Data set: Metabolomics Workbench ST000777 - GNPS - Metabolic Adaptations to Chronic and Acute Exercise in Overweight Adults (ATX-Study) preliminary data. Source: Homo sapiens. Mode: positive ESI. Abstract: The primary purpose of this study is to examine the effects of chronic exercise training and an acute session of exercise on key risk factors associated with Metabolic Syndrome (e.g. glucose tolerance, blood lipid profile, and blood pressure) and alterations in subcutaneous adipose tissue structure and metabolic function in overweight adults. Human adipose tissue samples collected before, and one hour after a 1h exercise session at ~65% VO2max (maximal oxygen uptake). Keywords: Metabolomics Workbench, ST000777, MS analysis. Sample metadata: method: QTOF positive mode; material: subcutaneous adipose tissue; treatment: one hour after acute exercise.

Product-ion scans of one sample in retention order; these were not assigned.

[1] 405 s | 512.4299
#mz|RA
133.0862|38
177.1120|77
327.1999|100
495.3893|31

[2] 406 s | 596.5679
#mz|RA
59.0635|18
253.1029|3
339.2112|2
523.3938|11
579.3491|5
596.5702|100

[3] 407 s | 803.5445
#mz|RA
184.0691|3
184.0778|3
413.2666|100
744.5667|6
745.5807|47
745.6156|8
803.5360|38

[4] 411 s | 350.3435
#mz|RA
86.0979|1
88.1143|7
98.9826|4
112.0785|2
113.0601|3
332.9995|3
350.3421|100

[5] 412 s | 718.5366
#mz|RA
184.0735|16
577.5180|100
603.5379|3
718.5447|93

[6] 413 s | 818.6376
#mz|RA
184.0735|16
633.5803|20
758.1827|1
758.4771|2
759.5272|1
760.5831|100

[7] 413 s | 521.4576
#mz|RA
59.0624|3
281.0541|2
521.4592|100

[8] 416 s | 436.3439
#mz|RA
88.1134|2
149.0246|52
167.0323|20
213.9357|4
271.9776|13
279.1522|44
391.2844|100
436.3411|88

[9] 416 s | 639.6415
#mz|RA
88.1133|100
264.2693|20
516.5118|14
534.5326|82
552.5301|53
637.5899|12

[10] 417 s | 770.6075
#mz|RA
184.0728|46
341.3051|4
342.3053|5
343.3130|4
627.5327|9
628.5356|17
629.5386|100

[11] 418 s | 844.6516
#mz|RA
184.0721|14
604.5436|2
659.5798|6
659.6036|4
782.4998|1
784.5017|6
784.5779|1
786.5955|100
844.6494|37

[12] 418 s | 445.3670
#mz|RA
57.0704|20
121.0679|9
139.0762|9
165.0898|3
185.1124|4
189.1282|4
307.3036|27
315.1765|37
316.1829|9
428.3024|48
428.3221|16
445.3619|100

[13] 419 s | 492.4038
#mz|RA
60.0818|3
100.1133|8
101.1027|4
102.1278|100
149.0296|3
251.0393|8
307.1105|7
363.1816|23
419.2277|16
475.2930|42
492.4007|78

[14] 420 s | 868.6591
#mz|RA
184.0750|15
574.5167|25
625.5007|11
683.5977|16
683.6089|12
748.4609|12
783.5791|27
806.4995|14
808.4810|15
808.5135|26
808.5502|12
808.5862|15
810.6008|100
868.6678|32

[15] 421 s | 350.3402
#mz|RA
100.1094|3
112.0737|15
332.9929|19
350.3427|100

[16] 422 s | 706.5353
#mz|RA
565.4865|10
565.5193|100
706.5441|70

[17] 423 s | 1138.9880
#mz|RA
574.5176|100
575.5193|1
587.4643|36
587.5134|1
587.5504|28
1138.9854|34

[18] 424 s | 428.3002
#mz|RA
73.0319|8
88.1105|3
100.1144|5
102.1275|6
121.0692|5
209.1189|10
271.1552|49
277.2132|7
299.1519|4
428.3062|100

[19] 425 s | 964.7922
#mz|RA
413.2672|18
506.3588|2
507.3598|1
574.5153|100
688.5413|2
689.0372|3
964.7894|55

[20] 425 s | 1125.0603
#mz|RA
500.4367|1
571.5101|2
572.0018|3
572.5125|5
573.0067|4
573.5329|100
574.5132|22
847.7791|3
848.2739|10
848.3330|1
848.7739|28
849.2784|21

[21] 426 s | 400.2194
#mz|RA
133.0814|11
177.1152|26
221.1438|10
271.1495|53
271.1628|8
327.2112|40
383.2813|68
400.2142|100

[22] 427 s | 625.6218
#mz|RA
74.0983|10
235.1757|2
264.2635|10
264.2759|3
534.5234|66
552.5295|37
625.6193|100

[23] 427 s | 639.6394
#mz|RA
88.1135|37
264.2677|9
270.2776|1
282.2802|1
516.5107|3
534.5241|21
552.5375|11
639.6360|100

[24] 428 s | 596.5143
#mz|RA
207.1686|5
264.2806|10
277.1790|9
299.2634|8
463.4072|11
463.4250|16
519.4791|100
529.4673|19
533.4360|8
534.5466|6
547.4584|4
547.4741|21
547.4965|8
579.4969|57

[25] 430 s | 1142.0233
#mz|RA
574.5150|3
575.5221|1
575.5490|3
587.5654|1
588.5485|1
589.5649|12
590.4886|100
590.5709|7
1142.0200|33

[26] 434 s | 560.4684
#mz|RA
231.9865|10
421.3978|3
487.4304|30
487.4400|13
560.4741|100

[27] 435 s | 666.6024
#mz|RA
88.1108|15
102.1270|1
302.1657|5
666.5966|100

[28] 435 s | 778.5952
#mz|RA
361.2788|9
387.2870|35
387.3106|8
389.3049|41
390.2782|14
392.2902|28
418.2980|8
512.3069|11
579.5313|92
637.5426|14
637.5674|23
720.5469|32
720.5710|34
778.6041|100

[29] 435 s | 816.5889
#mz|RA
146.9780|2
633.5085|13
757.5005|15
757.5267|12
816.5938|100

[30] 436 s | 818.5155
#mz|RA
161.9605|1
445.2094|3
506.2582|6
506.2678|1
633.5583|1
715.4472|3
715.4692|15
758.4519|2
758.4955|100
760.5932|9
760.6338|2
818.5242|30
